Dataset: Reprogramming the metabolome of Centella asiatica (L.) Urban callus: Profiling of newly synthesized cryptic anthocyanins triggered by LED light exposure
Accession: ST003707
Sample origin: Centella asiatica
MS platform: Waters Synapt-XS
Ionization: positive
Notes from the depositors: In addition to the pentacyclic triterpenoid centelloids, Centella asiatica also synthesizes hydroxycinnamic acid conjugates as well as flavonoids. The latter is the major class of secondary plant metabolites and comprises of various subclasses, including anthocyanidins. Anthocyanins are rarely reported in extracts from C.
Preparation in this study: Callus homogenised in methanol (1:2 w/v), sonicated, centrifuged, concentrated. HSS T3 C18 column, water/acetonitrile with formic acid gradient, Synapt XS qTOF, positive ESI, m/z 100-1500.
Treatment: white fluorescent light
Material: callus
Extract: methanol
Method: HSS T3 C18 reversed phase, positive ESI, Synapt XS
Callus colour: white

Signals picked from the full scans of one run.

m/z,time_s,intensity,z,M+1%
579.254,655,3.7e2,-,-
625.173,655,2.4e2,-,-
619.246,656,3.1e2,-,-
354.307,656,2.6e2,-,-
164.055,656,2.3e2,-,-
620.227,656,2.3e2,-,-
410.181,656,6.3e2,-,-
441.137,656,4.9e2,-,-
603.183,656,4.1e2,-,-
337.115,656,2.8e2,-,-
423.126,656,7.1e2,1,23
355.128,656,3.5e2,-,-
427.211,656,2.6e2,-,-
567.218,656,2.5e2,-,-
181.065,656,5.9e2,-,-
251.148,656,4.7e2,-,-
529.246,656,4.4e2,1,36
411.129,656,2.7e2,-,-
670.281,656,4.2e2,-,-
529.254,657,4.8e2,1,33
224.149,657,2.7e2,-,-
515.219,657,3.4e2,-,-
267.142,657,2.5e2,-,-
515.119,657,3.6e2,-,-
730.350,657,2.4e2,-,-
537.227,657,3.0e2,-,-
423.120,658,4.1e2,-,-
401.136,658,2.3e2,-,-
365.203,658,4.4e2,-,-
354.313,658,3.2e2,-,-
365.208,658,4.7e2,-,-
537.167,658,4.0e2,1,37
779.282,659,2.4e2,-,-
353.166,659,6.7e2,1,28
464.321,659,4.2e2,-,-
639.292,659,3.4e2,-,-
568.268,659,2.6e2,-,-
193.103,659,2.3e2,-,-
429.208,659,2.3e2,-,-
639.279,659,3.8e2,-,-
656.299,659,3.6e2,1,38
371.178,659,7.3e2,-,-
341.165,659,6.8e2,-,-
661.264,659,6.0e2,1,36
568.283,659,3.7e2,1,43
656.310,659,3.2e2,1,44
573.238,659,2.4e2,-,-
219.119,660,6.0e2,-,-
231.067,660,2.7e2,-,-
457.186,660,6.5e2,1,24
478.299,660,3.6e2,-,-
438.253,661,4.7e2,-,-
153.140,661,3.6e2,-,-
548.660,661,2.6e2,-,-
504.226,661,3.2e2,1,34
375.210,661,7.1e2,1,27
509.134,661,5.0e2,-,-
411.117,661,2.4e2,-,-
311.151,661,2.3e2,-,-
361.193,661,4.6e2,1,33
936.417,661,4.3e2,1,51
438.268,661,3.2e2,-,-
621.212,662,3.3e2,-,-
690.306,662,4.8e2,-,-
411.130,662,2.9e2,-,-
721.320,662,5.2e2,-,-
690.320,662,4.4e2,1,65
737.305,662,4.3e2,1,44
464.285,662,3.7e2,-,-
765.231,662,3.5e2,1,48
164.055,663,6.9e2,-,-
605.187,663,6.3e2,1,25
1208.396,663,4.8e2,1,22
747.210,663,2.6e2,-,-
222.094,663,6.4e2,-,-
1043.330,663,3.6e2,1,72
402.208,663,2.6e2,-,-
418.236,663,2.6e2,-,-
288.089,663,2.4e2,-,-
1043.288,663,2.3e2,1,75
621.203,663,3.3e2,-,-
395.223,663,2.8e2,-,-
1043.316,663,3.1e2,1,84
182.067,664,4.8e2,-,-
625.164,664,4.6e2,-,-
750.321,664,4.0e2,-,-
480.282,664,5.7e2,-,-
224.149,664,2.6e2,-,-
1222.400,664,2.3e2,1,67
384.208,665,2.6e2,-,-
365.190,665,5.8e2,-,-
457.185,665,7.6e2,1,25
402.218,665,2.7e2,-,-
585.196,665,2.6e2,-,-
231.097,666,3.0e2,-,-
747.241,666,5.0e2,1,34
501.172,666,2.8e2,1,35
199.196,666,2.4e2,-,-
280.118,666,2.8e2,-,-
690.312,667,6.7e2,-,-
